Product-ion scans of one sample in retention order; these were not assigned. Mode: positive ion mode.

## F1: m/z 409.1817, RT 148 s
ms2 <- data.frame(mz_values = c(157.1200, 249.0788, 306.1342, 307.1298, 345.1694, 349.0695, 349.9949, 352.1777, 406.7405, 409.1814),
  intensity_values = c(26, 30, 28, 30, 24, 23, 28, 30, 26, 100))

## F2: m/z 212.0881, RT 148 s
ms2 <- data.frame(mz_values = c(130.0869, 130.0993, 135.0797, 142.9806, 153.0919, 157.0228, 169.9869, 185.0735, 189.9763, 212.0868),
  intensity_values = c(28, 26, 24, 25, 25, 25, 24, 35, 32, 100))

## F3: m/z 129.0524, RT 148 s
ms2 <- data.frame(mz_values = c(76.9330, 111.0776, 111.9678),
  intensity_values = c(9, 78, 100))

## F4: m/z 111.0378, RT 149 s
ms2 <- data.frame(mz_values = c(79.0165, 86.9777, 87.0026, 88.0240, 91.0816, 96.0072, 97.0256, 99.0104, 102.0260, 111.0394),
  intensity_values = c(38, 64, 100, 91, 46, 92, 98, 89, 42, 45))

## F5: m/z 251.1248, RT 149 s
ms2 <- data.frame(mz_values = c(120.0800, 135.1143, 175.0392, 191.0904, 191.1838, 207.0639, 209.0338, 210.9524, 251.1248),
  intensity_values = c(21, 33, 31, 19, 41, 13, 26, 25, 100))

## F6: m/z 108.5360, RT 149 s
ms2 <- data.frame(mz_values = c(77.0027, 87.0018, 87.9277, 96.0091, 99.9245),
  intensity_values = c(96, 100, 28, 82, 34))

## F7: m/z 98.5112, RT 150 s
ms2 <- data.frame(mz_values = c(79.0177, 88.0246),
  intensity_values = c(100, 26))

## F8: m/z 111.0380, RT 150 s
ms2 <- data.frame(mz_values = c(79.0202, 87.0005, 88.0209, 93.9535, 96.0072, 99.0126, 99.0402, 100.0279, 105.0114),
  intensity_values = c(49, 100, 16, 40, 96, 55, 25, 40, 12))

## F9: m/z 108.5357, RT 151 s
ms2 <- data.frame(mz_values = c(88.5102, 89.5005, 96.0083, 97.5149, 97.5384, 98.0082, 98.5102, 98.5277, 99.5097, 100.1691),
  intensity_values = c(23, 20, 23, 43, 16, 25, 100, 25, 22, 15))

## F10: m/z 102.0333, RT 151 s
ms2 <- data.frame(mz_values = c(79.0180, 79.0608, 79.0785, 84.9567, 88.0230, 88.9166, 97.0345, 100.0339),
  intensity_values = c(64, 20, 13, 42, 100, 10, 56, 61))

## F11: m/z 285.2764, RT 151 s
ms2 <- data.frame(mz_values = c(111.1195, 159.1324, 163.0787, 183.0938, 190.1380, 226.1082, 232.9447, 265.2800, 267.1451, 285.2747),
  intensity_values = c(56, 45, 49, 44, 65, 52, 56, 44, 44, 100))

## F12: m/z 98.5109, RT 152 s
ms2 <- data.frame(mz_values = c(87.0037, 88.0340, 88.8791),
  intensity_values = c(100, 77, 53))

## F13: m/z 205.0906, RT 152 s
ms2 <- data.frame(mz_values = c(89.0629, 95.0823, 130.0830, 139.0502, 141.0924, 161.0633, 165.0930, 174.0439, 183.0759, 205.0908),
  intensity_values = c(8, 9, 9, 9, 14, 18, 11, 8, 18, 100))

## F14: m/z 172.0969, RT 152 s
ms2 <- data.frame(mz_values = c(93.0673, 99.0778, 113.9390, 113.9687, 125.0982, 129.1031, 142.9735, 172.0941),
  intensity_values = c(18, 11, 20, 21, 32, 24, 8, 100))

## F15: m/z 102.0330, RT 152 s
ms2 <- data.frame(mz_values = c(79.0166, 88.0219, 88.0881, 97.0267),
  intensity_values = c(52, 100, 12, 43))

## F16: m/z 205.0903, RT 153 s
ms2 <- data.frame(mz_values = c(83.9073, 101.0606, 123.0787, 161.0661, 163.0763, 168.0591, 172.0956, 183.0751, 188.0742, 205.0887),
  intensity_values = c(3, 24, 28, 38, 23, 25, 22, 88, 18, 100))

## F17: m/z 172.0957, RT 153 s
ms2 <- data.frame(mz_values = c(108.0874, 115.0900, 131.9284, 148.9779, 172.0919),
  intensity_values = c(57, 51, 33, 27, 100))

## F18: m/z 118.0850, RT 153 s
ms2 <- data.frame(mz_values = c(80.9421, 87.0037, 88.0005, 97.0267, 112.9841, 113.9646, 118.0846),
  intensity_values = c(11, 11, 3, 3, 14, 22, 100))

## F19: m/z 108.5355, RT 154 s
ms2 <- data.frame(mz_values = c(77.9986, 87.0037, 99.9803),
  intensity_values = c(72, 100, 25))

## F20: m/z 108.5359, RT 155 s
ms2 <- data.frame(mz_values = c(87.0049, 89.9620, 90.9470, 96.0092, 98.0162),
  intensity_values = c(100, 63, 90, 60, 94))

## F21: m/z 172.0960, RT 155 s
ms2 <- data.frame(mz_values = c(87.0450, 103.0386, 114.0877, 130.0083, 148.9706, 149.9525, 152.9322, 153.0847, 153.9443, 172.0945),
  intensity_values = c(100, 84, 74, 74, 76, 61, 100, 63, 86, 90))

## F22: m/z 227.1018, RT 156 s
ms2 <- data.frame(mz_values = c(121.0710, 148.0547, 165.0878, 168.1001, 174.0753, 195.1319, 200.0152, 209.0728, 210.1079, 227.1018),
  intensity_values = c(20, 15, 17, 16, 21, 17, 17, 16, 20, 100))

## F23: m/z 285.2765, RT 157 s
ms2 <- data.frame(mz_values = c(94.1270, 116.0430, 123.9358, 173.1559, 185.1141, 206.1809, 221.0402, 229.2277, 267.1450, 285.2751),
  intensity_values = c(19, 14, 25, 22, 24, 32, 22, 14, 14, 100))

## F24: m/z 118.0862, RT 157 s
ms2 <- data.frame(mz_values = c(96.0072, 118.0880),
  intensity_values = c(25, 100))

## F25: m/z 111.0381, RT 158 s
ms2 <- data.frame(mz_values = c(87.0042, 88.0246, 97.0266, 99.0105, 99.0976, 100.0299, 100.0955),
  intensity_values = c(68, 47, 100, 34, 25, 45, 13))

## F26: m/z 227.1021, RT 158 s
ms2 <- data.frame(mz_values = c(106.0631, 107.0687, 111.0378, 155.0685, 167.0630, 167.9970, 172.0563, 205.0858, 207.0925, 208.0778),
  intensity_values = c(62, 98, 73, 76, 79, 60, 100, 86, 75, 73))

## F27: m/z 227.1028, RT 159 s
ms2 <- data.frame(mz_values = c(145.1016, 147.0791, 167.0650, 174.0753, 183.0750, 191.1234, 205.0918, 210.9495, 225.0683, 227.1046),
  intensity_values = c(15, 13, 15, 18, 14, 17, 15, 14, 15, 100))

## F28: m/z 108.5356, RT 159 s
ms2 <- data.frame(mz_values = c(87.0037, 96.0052, 96.9914, 100.0895, 106.0344),
  intensity_values = c(61, 100, 75, 17, 100))

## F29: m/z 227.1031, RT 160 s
ms2 <- data.frame(mz_values = c(131.0849, 159.0773, 161.0663, 162.0092, 163.0255, 181.9525, 187.0559, 205.0889, 209.1144, 227.1039),
  intensity_values = c(19, 19, 22, 17, 19, 18, 22, 19, 21, 100))

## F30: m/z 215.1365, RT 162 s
ms2 <- data.frame(mz_values = c(96.0911, 124.9672, 125.0917, 133.9662, 154.1212, 169.9458, 172.1315, 184.0017, 187.1295, 197.1452),
  intensity_values = c(68, 47, 50, 57, 100, 50, 79, 28, 32, 52))

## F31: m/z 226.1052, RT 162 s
ms2 <- data.frame(mz_values = c(97.1012, 121.0997, 123.0788, 127.0739, 137.0975, 167.0685, 168.0875, 189.1254, 205.0980, 226.1019),
  intensity_values = c(69, 55, 65, 55, 61, 53, 73, 57, 43, 100))

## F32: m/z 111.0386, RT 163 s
ms2 <- data.frame(mz_values = c(102.0322),
  intensity_values = c(100))

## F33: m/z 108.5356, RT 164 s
ms2 <- data.frame(mz_values = c(87.0095, 96.0092, 99.0107, 101.1405),
  intensity_values = c(100, 83, 91, 33))

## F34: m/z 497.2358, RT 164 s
ms2 <- data.frame(mz_values = c(137.0579, 177.1154, 239.9080, 254.0984, 268.1112, 307.1581, 389.0326, 425.2082, 495.2530, 497.2301),
  intensity_values = c(30, 31, 31, 29, 31, 31, 33, 31, 33, 100))

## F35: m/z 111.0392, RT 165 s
ms2 <- data.frame(mz_values = c(87.0018, 88.0247, 97.0267, 99.0125, 111.0400),
  intensity_values = c(100, 92, 87, 96, 88))

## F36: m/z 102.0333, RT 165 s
ms2 <- data.frame(mz_values = c(79.0174, 79.0414, 84.9558, 88.0239, 97.0267),
  intensity_values = c(100, 12, 72, 60, 67))

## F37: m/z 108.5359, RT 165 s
ms2 <- data.frame(mz_values = c(86.0071, 87.0056, 95.0067, 96.0053, 98.8741, 98.8963, 99.9087, 100.0260),
  intensity_values = c(69, 81, 14, 100, 36, 42, 30, 53))

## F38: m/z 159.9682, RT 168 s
ms2 <- data.frame(mz_values = c(84.9594, 89.9374, 115.9768, 125.0961, 126.1030, 141.0876, 141.9588, 142.0574, 143.1056, 159.9719),
  intensity_values = c(50, 60, 49, 100, 49, 46, 91, 55, 44, 49))

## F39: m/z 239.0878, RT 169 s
ms2 <- data.frame(mz_values = c(89.0536, 95.0843, 132.8984, 133.0864, 144.0048, 172.0175, 194.9990, 215.0348, 224.1548, 239.0873),
  intensity_values = c(21, 26, 18, 23, 30, 33, 26, 20, 17, 100))

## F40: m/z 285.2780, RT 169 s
ms2 <- data.frame(mz_values = c(85.0383, 85.1172, 111.0757, 113.0602, 199.9969, 217.0744, 231.1282, 247.2299, 266.0710, 274.0716),
  intensity_values = c(62, 100, 64, 90, 70, 68, 70, 57, 54, 69))

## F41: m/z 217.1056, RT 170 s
ms2 <- data.frame(mz_values = c(98.9731, 123.0787, 142.0955, 155.0740, 157.9336, 158.9345, 173.0802, 177.9763, 186.0622, 217.1031),
  intensity_values = c(13, 14, 13, 14, 15, 18, 16, 20, 14, 100))

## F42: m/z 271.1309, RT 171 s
ms2 <- data.frame(mz_values = c(104.9809, 118.9890, 144.0739, 183.0779, 188.1015, 211.0479, 225.2245, 233.0694, 253.1380, 271.1285),
  intensity_values = c(31, 28, 26, 30, 32, 27, 28, 45, 27, 100))

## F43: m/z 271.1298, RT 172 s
ms2 <- data.frame(mz_values = c(155.1057, 161.0642, 177.1497, 182.0811, 196.0773, 211.0968, 219.0792, 233.0755, 256.1292, 271.1266),
  intensity_values = c(27, 24, 24, 24, 27, 27, 27, 25, 32, 100))

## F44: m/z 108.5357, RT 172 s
ms2 <- data.frame(mz_values = c(87.0032, 96.1066, 98.1303),
  intensity_values = c(100, 8, 25))

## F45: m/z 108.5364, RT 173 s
ms2 <- data.frame(mz_values = c(87.0029, 87.1595, 89.5058, 90.8351, 90.9448, 97.5139, 98.5129, 98.5640, 100.2030, 107.0276),
  intensity_values = c(30, 6, 32, 20, 22, 31, 100, 7, 8, 31))

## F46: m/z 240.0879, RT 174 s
ms2 <- data.frame(mz_values = c(95.0827, 99.0442, 113.9666, 132.0974, 137.0578, 143.0734, 172.0929, 184.0824, 193.0978, 240.0874),
  intensity_values = c(63, 62, 88, 75, 75, 70, 67, 100, 69, 80))

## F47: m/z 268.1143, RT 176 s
ms2 <- data.frame(mz_values = c(163.1095, 168.9493, 172.0957, 173.0985, 186.1136, 194.0726, 195.0766, 239.1388, 249.1130, 268.1151),
  intensity_values = c(21, 21, 26, 26, 57, 21, 19, 22, 44, 100))

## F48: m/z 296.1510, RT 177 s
ms2 <- data.frame(mz_values = c(101.0565, 147.0406, 153.1633, 232.9114, 239.2330, 243.8560, 247.0921, 276.0210, 276.8527, 296.1519),
  intensity_values = c(19, 24, 19, 20, 21, 25, 22, 25, 21, 100))

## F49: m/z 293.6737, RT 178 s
ms2 <- data.frame(mz_values = c(89.0553, 89.0704, 136.0147, 144.0690, 145.0155, 166.0881, 195.9020, 239.0064, 271.1271, 285.1598),
  intensity_values = c(31, 37, 38, 37, 35, 100, 37, 34, 34, 35))

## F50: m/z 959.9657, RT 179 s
ms2 <- data.frame(mz_values = c(300.9356, 391.1681, 474.7902, 481.1573, 521.1080, 545.9528, 580.9338, 835.8481, 883.6174, 959.9713),
  intensity_values = c(36, 35, 31, 31, 29, 30, 33, 38, 45, 100))

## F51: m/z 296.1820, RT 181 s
ms2 <- data.frame(mz_values = c(89.0601, 133.0850, 145.0106, 164.0994, 199.1229, 237.1047, 255.0454, 262.0874, 263.0925, 278.2005),
  intensity_values = c(85, 100, 40, 46, 58, 45, 44, 41, 41, 40))

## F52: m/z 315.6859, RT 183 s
ms2 <- data.frame(mz_values = c(89.0617, 136.0819, 153.0574, 166.0880, 173.0538, 209.1199, 249.1147, 254.1413, 281.1793, 306.0576),
  intensity_values = c(49, 46, 45, 100, 46, 46, 51, 43, 44, 43))

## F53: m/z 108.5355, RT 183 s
ms2 <- data.frame(mz_values = c(87.0018, 89.5042, 97.0266, 97.5168, 98.5110, 98.8246, 106.5160),
  intensity_values = c(43, 39, 57, 50, 100, 6, 55))

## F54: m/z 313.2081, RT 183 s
ms2 <- data.frame(mz_values = c(138.0649, 144.0737, 167.1375, 209.1142, 213.8844, 247.0419, 253.2990, 254.1001, 307.1754, 309.1956),
  intensity_values = c(54, 53, 62, 58, 54, 51, 52, 100, 67, 59))

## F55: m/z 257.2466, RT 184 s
ms2 <- data.frame(mz_values = c(151.9821, 177.0596, 177.0967, 197.1197, 198.0782, 221.1111, 223.1347, 239.1723, 241.1100, 257.2474),
  intensity_values = c(27, 59, 30, 27, 42, 34, 26, 31, 33, 100))

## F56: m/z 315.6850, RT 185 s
ms2 <- data.frame(mz_values = c(133.0862, 144.0785, 164.1135, 188.1012, 203.1208, 252.0729, 284.0534, 293.0492, 297.1814, 307.1750),
  intensity_values = c(100, 59, 67, 57, 67, 53, 51, 55, 61, 56))

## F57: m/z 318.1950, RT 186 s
ms2 <- data.frame(mz_values = c(89.0565, 90.0600, 130.0540, 133.0860, 133.1161, 146.0924, 177.1111, 193.1185, 248.0869, 318.1989),
  intensity_values = c(49, 27, 27, 100, 28, 28, 60, 27, 30, 29))

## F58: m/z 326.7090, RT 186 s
ms2 <- data.frame(mz_values = c(102.0703, 177.1114, 199.1234, 201.1595, 221.1320, 264.1675, 265.1636, 284.8818, 285.2746, 311.2969),
  intensity_values = c(59, 97, 48, 52, 100, 55, 45, 60, 73, 54))

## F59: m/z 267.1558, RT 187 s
ms2 <- data.frame(mz_values = c(86.0588, 123.1161, 161.1324, 173.9810, 207.0869, 238.0302, 249.1213, 249.1480, 262.8992, 267.1552),
  intensity_values = c(20, 22, 24, 22, 19, 27, 25, 23, 23, 100))

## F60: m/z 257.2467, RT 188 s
ms2 <- data.frame(mz_values = c(117.0559, 163.1420, 188.1694, 199.1287, 202.0993, 217.1003, 222.0758, 239.1538, 239.2349, 240.7243),
  intensity_values = c(92, 71, 75, 97, 100, 74, 83, 95, 94, 88))

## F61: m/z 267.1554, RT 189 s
ms2 <- data.frame(mz_values = c(97.0991, 119.0864, 127.0759, 141.1206, 186.1188, 188.9091, 207.1410, 245.9682, 246.0337, 267.1529),
  intensity_values = c(58, 21, 48, 32, 23, 37, 31, 37, 31, 100))

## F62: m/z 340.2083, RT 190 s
ms2 <- data.frame(mz_values = c(81.0332, 102.0681, 124.0774, 133.0860, 146.0874, 155.0926, 177.1097, 203.0698, 283.0826, 328.6951),
  intensity_values = c(26, 24, 24, 100, 25, 29, 23, 24, 26, 26))

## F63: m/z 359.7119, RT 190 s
ms2 <- data.frame(mz_values = c(89.0559, 133.0857, 133.1481, 135.1043, 144.0737, 151.0766, 166.0872, 237.1536, 341.2143, 351.1984),
  intensity_values = c(57, 66, 40, 32, 34, 32, 100, 47, 32, 78))

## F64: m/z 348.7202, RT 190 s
ms2 <- data.frame(mz_values = c(101.0564, 102.0641, 133.0824, 155.0981, 164.1058, 174.1041, 177.1160, 212.0914, 230.1405, 283.1802),
  intensity_values = c(41, 47, 100, 39, 47, 41, 47, 39, 46, 40))

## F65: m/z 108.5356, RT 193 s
ms2 <- data.frame(mz_values = c(89.5060, 94.0384, 96.0072, 96.5085, 98.5118, 100.1632),
  intensity_values = c(77, 35, 35, 39, 100, 33))

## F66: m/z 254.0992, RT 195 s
ms2 <- data.frame(mz_values = c(82.0242, 100.0718, 105.0746, 158.0760, 159.0197, 172.0956, 191.9435, 205.0637, 231.0344, 242.0343),
  intensity_values = c(37, 48, 45, 39, 49, 100, 42, 43, 60, 43))

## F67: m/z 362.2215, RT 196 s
ms2 <- data.frame(mz_values = c(123.1126, 201.9979, 203.1183, 217.1563, 251.1999, 252.2059, 308.2169, 326.2314, 347.2227, 360.1844),
  intensity_values = c(39, 48, 42, 47, 80, 43, 69, 100, 46, 40))

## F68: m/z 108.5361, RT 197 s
ms2 <- data.frame(mz_values = c(77.9986, 87.0019, 98.5100),
  intensity_values = c(24, 39, 100))

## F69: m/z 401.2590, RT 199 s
ms2 <- data.frame(mz_values = c(133.0885, 177.1100, 181.0445, 197.1003, 227.9954, 239.1817, 243.1518, 356.9956, 375.0099, 384.2451),
  intensity_values = c(52, 47, 38, 47, 47, 44, 50, 40, 53, 100))

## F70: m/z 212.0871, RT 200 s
ms2 <- data.frame(mz_values = c(107.0790, 130.0864, 153.1092, 193.9397, 194.9904, 195.1153, 195.1487, 212.0884),
  intensity_values = c(35, 100, 37, 15, 15, 63, 49, 47))

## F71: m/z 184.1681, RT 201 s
ms2 <- data.frame(mz_values = c(95.0474, 97.9686, 99.0660, 141.9553, 145.1042, 156.1384, 156.1673, 159.9628, 163.1082, 184.1689),
  intensity_values = c(30, 23, 31, 27, 33, 39, 30, 41, 28, 100))

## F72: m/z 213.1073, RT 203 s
ms2 <- data.frame(mz_values = c(105.0318, 111.0400, 130.0862, 137.0951, 143.9952, 150.0621, 151.1111, 167.1429, 174.0939, 176.9885),
  intensity_values = c(43, 32, 100, 40, 43, 28, 38, 37, 39, 39))

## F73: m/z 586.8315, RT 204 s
ms2 <- data.frame(mz_values = c(89.0637, 133.0871, 149.0603, 206.1182, 285.1301, 365.0827, 419.2155, 546.7894, 576.8643, 578.3045),
  intensity_values = c(100, 87, 69, 55, 57, 56, 57, 66, 58, 59))

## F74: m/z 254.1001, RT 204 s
ms2 <- data.frame(mz_values = c(87.0445, 101.0585, 152.9764, 172.0973, 173.1062, 183.9422, 194.0560, 234.2239, 237.1323, 254.0967),
  intensity_values = c(43, 44, 40, 100, 48, 59, 48, 39, 63, 48))

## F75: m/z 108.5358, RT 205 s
ms2 <- data.frame(mz_values = c(86.5056, 86.5444, 87.0018, 89.9638, 95.2917, 95.5131, 97.5129, 98.5114, 100.0319),
  intensity_values = c(26, 4, 21, 22, 21, 20, 23, 100, 19))

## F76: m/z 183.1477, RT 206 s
ms2 <- data.frame(mz_values = c(97.9700, 121.9497, 141.9572, 151.0254, 156.1386, 157.1374, 159.9700, 176.9882, 177.9778, 183.1459),
  intensity_values = c(26, 26, 82, 23, 100, 27, 31, 20, 30, 73))

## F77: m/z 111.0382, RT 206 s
ms2 <- data.frame(mz_values = c(79.0166, 87.0036, 88.0238, 96.0052, 97.0286, 100.0338),
  intensity_values = c(46, 60, 64, 100, 46, 18))

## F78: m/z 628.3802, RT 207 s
ms2 <- data.frame(mz_values = c(89.0609, 125.0603, 133.0852, 369.6701, 481.2489, 577.3170, 611.8531, 620.8623, 622.3433, 622.8433),
  intensity_values = c(46, 48, 83, 46, 48, 53, 83, 74, 100, 68))

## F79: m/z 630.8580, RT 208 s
ms2 <- data.frame(mz_values = c(133.0878, 322.9466, 437.2380, 611.3541, 611.8558, 619.8630, 620.3652, 622.3408, 622.8510, 623.3453),
  intensity_values = c(43, 34, 37, 42, 45, 77, 63, 100, 62, 42))

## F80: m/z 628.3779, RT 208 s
ms2 <- data.frame(mz_values = c(133.0869, 177.1123, 209.0785, 239.1482, 579.3151, 612.8794, 619.8675, 620.3681, 622.3463, 628.3853),
  intensity_values = c(100, 33, 35, 33, 33, 42, 57, 44, 42, 60))

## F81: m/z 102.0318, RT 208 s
ms2 <- data.frame(mz_values = c(79.0166, 79.0289, 83.9782, 88.0191, 97.0310),
  intensity_values = c(56, 64, 47, 100, 76))

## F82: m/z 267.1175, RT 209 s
ms2 <- data.frame(mz_values = c(87.0407, 110.0971, 131.0824, 133.0815, 190.1269, 191.1480, 195.0819, 251.0166, 251.8591, 267.1189),
  intensity_values = c(49, 68, 62, 49, 58, 51, 51, 45, 45, 100))

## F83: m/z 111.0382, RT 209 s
ms2 <- data.frame(mz_values = c(79.0167, 87.0034, 88.0241, 96.0092, 97.0310, 99.0112, 100.0310, 105.0135),
  intensity_values = c(35, 73, 77, 24, 31, 100, 38, 37))

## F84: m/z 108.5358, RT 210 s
ms2 <- data.frame(mz_values = c(86.0071, 87.0074, 97.0267, 97.9945, 98.0142),
  intensity_values = c(63, 51, 53, 17, 100))

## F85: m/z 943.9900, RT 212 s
ms2 <- data.frame(mz_values = c(191.0658, 213.0220, 266.1454, 350.1105, 474.7603, 616.2905, 775.0676, 775.8759, 801.6581, 943.9932),
  intensity_values = c(19, 16, 18, 17, 18, 17, 22, 20, 20, 100))

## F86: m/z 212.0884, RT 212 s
ms2 <- data.frame(mz_values = c(130.0150, 130.0853, 147.1178, 159.0823, 167.0580, 170.9890, 192.9483, 194.0506, 212.0917),
  intensity_values = c(14, 86, 33, 30, 27, 17, 29, 26, 100))

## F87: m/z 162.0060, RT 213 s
ms2 <- data.frame(mz_values = c(84.9631, 88.0769, 102.9700, 117.0539, 119.0519, 139.9848),
  intensity_values = c(77, 79, 89, 100, 75, 58))

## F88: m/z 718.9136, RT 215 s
ms2 <- data.frame(mz_values = c(133.0862, 181.0484, 368.7500, 468.9695, 708.4160, 708.9224, 710.3815, 710.4119, 710.9034, 715.4532),
  intensity_values = c(85, 60, 63, 56, 91, 93, 85, 55, 100, 72))

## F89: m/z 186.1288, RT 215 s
ms2 <- data.frame(mz_values = c(97.1070, 105.0685, 121.0690, 127.0905, 128.0707, 145.1089, 163.1136, 164.1162, 175.0710, 181.1237),
  intensity_values = c(33, 54, 29, 45, 42, 36, 100, 31, 30, 34))

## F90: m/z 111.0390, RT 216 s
ms2 <- data.frame(mz_values = c(87.0031, 88.0228, 91.0247, 97.0279, 97.0463, 99.0103, 100.0340, 105.0318, 106.0120, 111.0379),
  intensity_values = c(100, 32, 30, 96, 33, 99, 29, 32, 39, 71))

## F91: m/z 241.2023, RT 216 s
ms2 <- data.frame(mz_values = c(123.1188, 141.1468, 189.0870, 203.1268, 205.1918, 218.2386, 222.0613, 223.1349, 233.1088, 241.2015),
  intensity_values = c(17, 12, 20, 11, 14, 26, 15, 16, 22, 100))

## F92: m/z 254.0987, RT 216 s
ms2 <- data.frame(mz_values = c(109.0983, 113.1299, 125.0938, 151.0817, 170.0856, 172.0943, 174.1909, 195.1016, 208.1067, 254.0977),
  intensity_values = c(24, 24, 24, 24, 24, 100, 21, 25, 30, 84))

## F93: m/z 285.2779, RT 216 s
ms2 <- data.frame(mz_values = c(85.0988, 87.0427, 109.1004, 121.0843, 136.1192, 231.1371, 234.0902, 236.1539, 266.1260, 273.1113),
  intensity_values = c(97, 89, 75, 79, 92, 81, 80, 81, 87, 100))

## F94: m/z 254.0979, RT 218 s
ms2 <- data.frame(mz_values = c(99.0481, 100.0697, 109.1024, 172.0959, 177.0200, 183.0454, 196.0522, 234.9942, 236.0223, 254.0991),
  intensity_values = c(50, 45, 56, 100, 38, 43, 53, 43, 34, 73))

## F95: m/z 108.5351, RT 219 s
ms2 <- data.frame(mz_values = c(87.0036, 95.0124, 95.9916, 96.0071, 98.0141),
  intensity_values = c(66, 100, 77, 71, 77))

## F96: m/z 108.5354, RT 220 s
ms2 <- data.frame(mz_values = c(86.0052, 87.0046, 90.9453, 98.0099),
  intensity_values = c(100, 97, 83, 90))

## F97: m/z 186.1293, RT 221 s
ms2 <- data.frame(mz_values = c(121.0667, 127.0759, 163.1160, 164.9627, 167.0862, 169.0087, 169.9973, 175.0761, 181.1247, 186.1306),
  intensity_values = c(62, 55, 46, 62, 48, 57, 51, 48, 98, 100))

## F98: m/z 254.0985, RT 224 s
ms2 <- data.frame(mz_values = c(89.0628, 137.0903, 172.0978, 175.9583, 193.9978, 194.0812, 213.0102, 218.8996, 235.0368, 254.0958),
  intensity_values = c(36, 29, 51, 24, 25, 28, 28, 31, 28, 100))

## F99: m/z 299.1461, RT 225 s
ms2 <- data.frame(mz_values = c(95.0900, 129.0895, 175.1812, 183.0627, 221.1199, 227.0537, 232.0838, 237.1445, 281.1460, 299.1460),
  intensity_values = c(51, 49, 43, 41, 41, 41, 54, 40, 50, 100))

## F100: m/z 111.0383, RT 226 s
ms2 <- data.frame(mz_values = c(85.0603, 87.0042, 88.0204, 89.0254, 92.0194, 99.0127, 100.0121, 106.0366, 109.0309, 111.0421),
  intensity_values = c(18, 100, 53, 18, 19, 26, 22, 28, 30, 11))

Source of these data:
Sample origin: Homo sapiens
Acquired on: maXis
Treatment: personal products before study
Time: week 0
Method: C18 positive ESI, maXis Q-TOF
Clinical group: healthy
Material: skin swab, Face
Dataset: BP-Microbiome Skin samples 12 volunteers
